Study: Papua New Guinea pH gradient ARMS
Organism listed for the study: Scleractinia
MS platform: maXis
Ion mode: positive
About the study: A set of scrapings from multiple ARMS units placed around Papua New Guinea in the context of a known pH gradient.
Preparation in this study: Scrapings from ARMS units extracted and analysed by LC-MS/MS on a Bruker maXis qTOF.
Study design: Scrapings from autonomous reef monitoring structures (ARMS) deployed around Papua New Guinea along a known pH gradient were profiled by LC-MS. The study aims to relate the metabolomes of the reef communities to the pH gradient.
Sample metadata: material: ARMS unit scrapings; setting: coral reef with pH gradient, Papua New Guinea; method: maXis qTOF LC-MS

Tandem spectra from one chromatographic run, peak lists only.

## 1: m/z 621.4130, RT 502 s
119.081:36 121.096:34 195.178:34 207.111:40 217.052:34 343.116:38 350.205:30 389.216:40 417.161:32 529.329:100 531.302:37 541.012:32 555.154:73 577.860:34 590.878:31 608.260:33 619.285:34 619.369:44

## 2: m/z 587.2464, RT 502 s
135.115:35 157.104:44 158.963:32 173.128:40 182.101:32 201.163:33 221.149:33 241.148:35 255.208:44 263.229:36 311.990:33 314.205:32 367.287:35 395.219:35 483.238:52 507.293:100 508.298:35 525.433:33

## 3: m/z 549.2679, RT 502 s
109.099:26 129.985:26 135.055:33 169.156:23 209.112:24 327.231:24 345.768:23 361.259:23 376.385:29 394.405:29 447.186:27 461.192:27 476.218:93 477.227:43 503.247:50 504.246:38 521.250:100 522.250:62

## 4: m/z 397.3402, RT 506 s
142.991:41 145.100:47 153.060:53 164.116:34 165.129:36 172.201:48 177.000:50 182.098:43 205.114:38 207.134:39 239.190:57 277.098:39 312.208:37 327.222:100 328.230:68 335.284:40 353.386:38 395.206:38

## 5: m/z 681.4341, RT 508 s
124.045:53 140.143:53 178.098:51 200.953:70 242.927:52 306.901:61 314.207:58 349.261:63 353.284:56 377.261:68 378.249:54 401.254:51 464.199:85 512.469:62 527.302:100 529.330:54 621.410:53 678.357:52

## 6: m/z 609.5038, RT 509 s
111.117:20 151.033:21 158.964:20 200.951:49 211.110:17 220.929:17 222.134:19 263.107:21 268.249:20 270.876:17 302.143:18 313.107:19 327.224:100 328.226:23 336.918:31 473.191:19 474.170:17 607.426:54

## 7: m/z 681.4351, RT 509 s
162.095:52 192.116:38 268.946:56 321.165:38 338.931:41 349.208:66 388.193:45 416.220:48 423.278:49 435.252:47 460.872:45 467.287:42 472.147:45 527.311:100 528.323:87 589.318:38 604.376:41 621.407:45

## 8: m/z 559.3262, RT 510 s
135.005:32 173.079:24 200.950:58 216.926:24 220.946:23 226.944:34 290.240:26 298.016:26 354.922:26 355.183:42 357.203:82 358.200:35 375.226:31 387.155:28 411.285:33 447.182:100 448.181:52 449.286:29

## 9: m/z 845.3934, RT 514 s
128.956:46 158.966:35 226.947:100 243.938:34 315.224:51 378.905:31 394.987:34 445.233:35 473.908:57 479.309:35 641.044:33 667.632:33 688.444:38 690.387:37 744.756:47 760.469:34 839.810:39 843.528:40

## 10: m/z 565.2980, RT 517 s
136.058:18 149.087:18 158.962:47 159.073:15 159.958:13 161.090:14 226.950:100 230.924:16 246.124:14 260.192:18 265.156:14 317.277:19 329.225:14 334.340:19 353.239:14 445.223:14 480.240:15 517.253:17

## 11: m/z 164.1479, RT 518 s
94.064:9 105.057:11 120.077:34 134.096:49 135.100:100 136.147:5 137.105:18 146.093:13 148.113:15 149.123:28 150.122:11

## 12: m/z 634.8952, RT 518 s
121.108:18 158.964:28 191.096:16 226.949:100 228.957:19 250.248:13 276.263:14 295.892:13 331.301:13 357.218:16 380.285:14 458.387:14 473.231:26 486.428:15 545.414:16 557.321:15 582.794:14 632.447:17

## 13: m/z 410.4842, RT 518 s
140.961:63 159.116:63 186.220:86 197.133:61 214.255:54 215.179:61 231.169:79 233.122:100 242.285:80 252.181:63 266.783:65 297.126:62 328.219:72 395.314:83 408.376:49

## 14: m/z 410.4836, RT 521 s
118.969:71 149.129:70 150.129:86 151.150:92 184.886:62 186.131:90 189.091:71 238.038:75 251.178:59 268.265:100 278.093:73 288.233:68 313.243:78 331.215:79 335.179:78 343.217:67 393.296:63 408.944:76

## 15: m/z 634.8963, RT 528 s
226.953:100 227.952:33 242.939:14 291.177:15 294.939:25 295.945:18 297.189:15 298.927:20 362.930:57 363.930:15 367.117:13 430.913:25 505.384:14 525.353:13 552.785:12 594.107:13 598.924:12 632.448:13

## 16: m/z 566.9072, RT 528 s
101.974:22 122.109:17 150.137:15 158.965:45 161.132:16 221.936:16 225.803:18 226.947:100 227.952:33 247.148:16 278.117:18 319.264:20 340.351:17 347.129:16 462.164:15 468.246:15 497.225:18 505.357:15

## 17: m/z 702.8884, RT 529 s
158.958:15 226.951:51 277.171:17 294.934:32 309.206:13 341.236:15 362.926:63 391.317:16 395.215:23 397.235:100 398.235:16 430.911:28 431.923:14 478.247:16 495.934:14 527.252:14 566.896:25 701.318:15

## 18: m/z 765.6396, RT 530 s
226.950:100 227.956:36 242.926:40 243.942:38 283.096:45 341.243:43 351.287:35 395.236:45 397.232:85 401.138:35 403.301:37 423.914:42 430.900:41 461.376:38 489.287:36 676.869:37 730.525:37 762.656:35

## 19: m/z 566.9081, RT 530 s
105.068:15 122.063:14 142.939:15 158.962:66 162.943:13 183.107:11 199.147:12 211.132:11 220.127:11 226.950:100 228.957:10 247.146:11 301.102:11 312.213:12 359.232:10 364.225:15 445.300:11 459.199:12

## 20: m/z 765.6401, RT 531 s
158.963:40 193.124:40 226.947:100 259.125:41 331.071:45 336.919:54 365.308:41 392.156:52 393.296:41 394.896:41 401.273:50 402.296:78 415.161:50 477.224:56 600.357:41 606.311:42 627.362:46 703.491:40

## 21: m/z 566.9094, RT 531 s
158.958:15 171.111:14 181.120:24 200.943:39 217.158:16 220.109:16 222.134:15 226.949:100 231.119:16 249.160:15 281.288:18 291.918:15 362.928:19 381.190:15 430.921:17 490.299:15 522.405:16 532.861:19

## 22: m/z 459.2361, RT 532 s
96.989:7 111.004:11 112.011:11 113.020:25 151.104:6 168.075:12 179.102:17 195.097:17 202.945:13 209.111:100 210.117:14 224.134:34 225.088:34 225.141:8 227.125:10 234.964:11 347.090:28 457.356:7

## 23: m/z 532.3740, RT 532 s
158.964:100 188.106:65 193.079:59 200.954:71 207.099:56 234.119:54 280.217:59 325.035:49 326.166:47 329.250:54 371.241:56 399.252:55 459.222:57 465.217:68 465.307:53 491.214:54 529.381:94 530.340:50

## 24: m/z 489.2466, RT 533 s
112.012:13 113.018:22 137.061:13 150.122:12 153.055:13 209.112:47 224.135:100 225.139:21 227.126:18 242.151:14 255.098:19 256.111:12 264.975:21 265.968:12 289.088:34 345.262:12 377.096:27 486.401:12

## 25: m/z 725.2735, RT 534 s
200.946:73 226.951:58 286.310:36 329.236:35 343.305:38 365.303:44 367.312:100 381.297:91 381.345:37 382.293:38 385.183:45 404.912:61 459.225:87 501.997:36 617.285:44 655.086:36 658.478:39 723.461:35

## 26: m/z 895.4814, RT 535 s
173.080:7 226.948:16 268.937:7 353.918:6 391.833:9 420.891:7 435.103:7 449.189:7 458.146:7 459.221:100 459.689:6 460.224:50 461.216:18 490.873:7 556.881:7 566.892:7 757.158:8 878.528:7

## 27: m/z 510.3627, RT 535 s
174.959:51 238.911:61 247.238:76 276.158:50 286.267:49 299.154:67 309.129:63 314.333:43 332.176:60 367.313:57 393.225:100 446.376:66 467.230:49 485.350:70 507.334:80 508.336:53 508.476:41 508.606:56

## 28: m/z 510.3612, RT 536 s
200.943:64 223.242:74 226.965:64 239.961:54 272.141:72 276.135:68 279.123:64 321.176:63 365.083:60 444.330:69 458.274:81 469.332:76 486.811:54 507.350:72 507.475:100 508.429:59 508.488:76 508.539:71

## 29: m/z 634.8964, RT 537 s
121.101:10 158.960:26 181.141:12 210.061:12 226.951:100 227.952:17 263.126:10 279.120:10 288.159:9 289.167:11 362.935:9 431.297:9 437.182:10 441.294:9 591.271:20 592.272:19 601.420:11 609.260:11

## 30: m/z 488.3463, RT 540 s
150.095:19 151.128:19 200.943:20 211.086:17 257.117:25 273.087:22 313.772:17 331.766:16 421.315:16 429.207:100 430.220:23 431.214:29 432.204:16 435.015:16 447.271:15 449.304:19 459.377:16 485.375:19

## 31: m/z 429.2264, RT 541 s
158.963:6 204.959:32 206.954:5 317.083:100 318.089:15 319.080:11

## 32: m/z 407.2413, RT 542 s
106.962:9 108.977:19 136.971:100 137.972:7 138.967:7 164.965:25 182.978:9

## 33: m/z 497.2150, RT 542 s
136.073:7 158.963:28 204.959:10 206.956:7 226.947:18 260.077:7 286.148:7 317.081:86 317.151:8 318.084:13 319.088:12 429.210:100 429.301:7 430.210:34 431.205:8 432.212:10 480.398:7 494.577:7

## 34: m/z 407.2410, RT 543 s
106.961:9 108.977:9 136.971:100 137.976:12 138.965:19 148.973:11 155.076:8 164.965:27 165.967:9 166.966:10 182.973:10 184.889:10 200.853:7 217.146:9 277.181:11 349.227:6 372.337:8 380.177:7

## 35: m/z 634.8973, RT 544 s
158.962:22 193.119:12 226.950:100 250.252:14 276.274:15 343.224:14 346.277:13 360.153:11 361.226:11 361.923:12 362.942:11 365.304:14 383.218:14 397.209:15 429.208:25 430.838:12 591.270:11 631.566:12

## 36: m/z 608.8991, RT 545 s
129.989:12 200.919:10 200.951:100 203.179:11 226.950:21 250.253:9 265.956:11 268.938:9 276.090:10 284.272:9 372.078:9 378.911:11 533.208:9 548.262:11 606.273:11 606.481:11 607.305:13 607.393:10

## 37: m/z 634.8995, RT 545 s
129.910:8 158.965:23 208.944:8 226.951:100 227.961:8 263.128:8 264.272:12 281.260:11 294.937:8 362.929:8 363.934:8 366.223:7 370.919:9 429.210:8 438.504:8 491.254:8 520.881:8 557.401:8

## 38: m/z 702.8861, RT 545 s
158.970:13 226.952:100 227.960:11 241.194:15 294.939:17 300.997:13 362.930:53 363.911:11 368.272:12 379.911:15 385.225:12 395.915:13 429.198:11 430.919:41 614.501:14 640.831:16 700.576:13 700.616:11

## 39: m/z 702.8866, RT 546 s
158.961:23 159.087:19 200.947:24 226.951:100 227.947:26 294.934:33 298.921:14 349.206:15 362.925:75 363.927:22 366.295:13 376.226:16 429.217:13 430.913:16 499.363:14 540.062:16 566.903:15 701.375:15

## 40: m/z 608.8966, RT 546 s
161.096:18 200.950:80 201.155:15 226.948:16 259.193:15 265.966:16 266.245:20 336.929:100 337.928:29 381.203:15 404.923:44 449.291:15 472.915:20 506.880:15 592.436:18 600.631:15 607.283:21 607.396:19

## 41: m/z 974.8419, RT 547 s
200.952:14 226.948:100 362.958:13 420.896:15 430.904:30 430.931:15 432.923:13 447.909:20 491.209:15 566.846:13 566.885:31 598.404:20 634.885:14 702.864:13 702.923:19 707.203:13 774.054:15 796.849:16

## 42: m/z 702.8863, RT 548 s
90.977:11 123.038:8 226.949:100 227.955:12 228.963:14 294.934:18 298.920:9 355.255:9 362.850:8 362.927:45 363.932:8 379.192:12 393.298:9 430.910:15 509.341:10 563.419:8 563.849:8 566.811:9

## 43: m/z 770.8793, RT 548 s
158.963:17 184.070:21 226.949:100 287.938:17 294.941:18 295.958:17 329.092:19 355.258:24 362.927:77 429.211:19 430.913:21 430.965:16 460.184:16 465.330:17 491.235:16 541.555:18 699.253:16 768.618:19

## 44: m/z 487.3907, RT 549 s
114.981:46 153.060:48 158.957:69 158.974:50 173.077:43 179.141:59 209.114:100 224.141:72 226.954:56 227.119:56 242.149:66 279.190:48 281.797:47 289.086:51 289.201:56 353.279:42 355.256:72 379.061:44

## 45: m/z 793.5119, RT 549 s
171.117:67 185.074:76 355.257:100 404.934:57 423.284:52 431.943:57 441.253:71 456.840:61 457.836:55 488.315:55 491.254:53 535.327:59 540.890:51 625.879:60 676.229:55 727.453:54 752.147:54 791.281:70

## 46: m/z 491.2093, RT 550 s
111.003:26 112.012:26 113.022:17 163.144:11 176.965:20 179.110:12 209.113:100 224.136:70 225.090:24 225.138:18 227.122:17 289.088:67 290.044:12 291.106:11 292.059:15 379.070:26 427.186:12 488.375:13

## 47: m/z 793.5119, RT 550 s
158.966:37 183.062:29 184.073:100 216.921:28 226.951:56 265.949:31 336.921:72 382.875:32 395.173:36 413.266:28 429.266:31 433.308:43 472.905:30 491.264:29 496.351:34 608.879:31 733.390:34 748.498:32

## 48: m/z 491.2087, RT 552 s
113.022:30 158.960:15 168.069:20 175.151:20 176.957:15 195.097:17 196.111:16 200.954:18 209.111:100 224.136:30 259.076:17 264.936:17 289.087:17 289.206:16 291.037:15 323.197:20 379.058:28 473.326:15

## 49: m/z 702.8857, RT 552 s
158.960:6 226.949:100 281.044:8 294.936:17 300.901:8 301.207:6 331.243:6 335.214:7 336.925:9 347.209:9 362.931:24 363.934:6 427.208:6 431.857:9 438.505:8 544.851:7 657.589:6 699.450:6

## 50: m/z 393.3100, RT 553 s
105.039:12 124.914:13 133.097:10 149.020:100 150.020:25 151.023:9 157.094:10 167.031:16 219.204:12 226.042:11 233.080:13 281.169:36 282.176:9 324.326:9 327.149:11 350.708:10 391.167:9 391.207:23

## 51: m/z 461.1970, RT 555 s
117.066:7 144.932:8 225.091:21 226.103:7 236.931:38 237.936:21 238.926:12 259.074:20 277.080:8 290.040:8 325.980:7 347.076:6 349.056:100 350.059:14 351.053:9 393.223:7 393.295:23 394.294:11

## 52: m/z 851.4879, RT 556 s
349.045:7 375.940:4 378.911:5 413.265:12 461.180:100 461.263:4 462.185:28 463.182:22 465.243:4 514.884:4 747.379:4

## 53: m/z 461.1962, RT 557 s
177.058:17 195.073:17 199.110:14 209.115:24 225.087:21 236.933:22 236.960:17 259.084:14 287.206:14 291.904:13 335.211:13 349.052:100 350.059:23 351.056:22 352.047:15 393.204:17 393.285:24 441.335:15

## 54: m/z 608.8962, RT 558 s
122.093:13 158.961:21 159.116:11 200.951:100 200.993:15 201.957:12 226.949:23 243.935:13 280.897:11 321.154:12 336.926:17 343.205:11 351.338:12 363.927:11 370.246:13 401.926:14 606.390:14 606.651:11

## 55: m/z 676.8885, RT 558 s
158.969:16 200.950:100 226.950:14 266.958:13 268.943:11 269.991:15 336.924:64 337.931:15 378.929:17 385.183:12 404.922:27 413.269:16 430.903:20 435.276:14 479.151:12 593.119:17 674.637:23 675.361:15

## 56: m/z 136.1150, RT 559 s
93.073:19 103.049:8 105.057:9 106.062:40 107.067:7 118.061:7 119.068:7 120.079:21 121.088:100 122.091:15 134.096:10 136.112:35

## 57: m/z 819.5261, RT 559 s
184.075:34 185.081:45 203.056:43 226.948:100 265.961:39 301.091:40 404.908:40 424.199:47 429.165:35 449.331:39 461.276:35 479.249:51 517.293:88 544.169:46 547.861:36 591.138:36 748.539:75 773.413:42

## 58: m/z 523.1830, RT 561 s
113.022:17 195.098:4 209.113:30 210.118:5 224.138:100 225.140:16 227.124:4 242.148:9 256.126:6 288.083:11

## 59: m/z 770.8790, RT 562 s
158.964:20 184.074:15 226.950:100 269.219:12 294.938:28 331.181:12 362.928:68 363.928:17 365.245:16 430.913:27 431.906:13 445.319:13 461.426:13 498.885:16 498.919:17 518.259:14 540.905:11 701.538:15

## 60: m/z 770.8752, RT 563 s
119.086:11 136.055:12 143.084:9 158.959:14 226.949:100 227.956:8 244.956:8 294.940:12 362.927:42 362.995:9 363.955:8 393.292:9 430.914:13 498.842:14 498.910:13 588.836:8 634.867:8 702.869:10
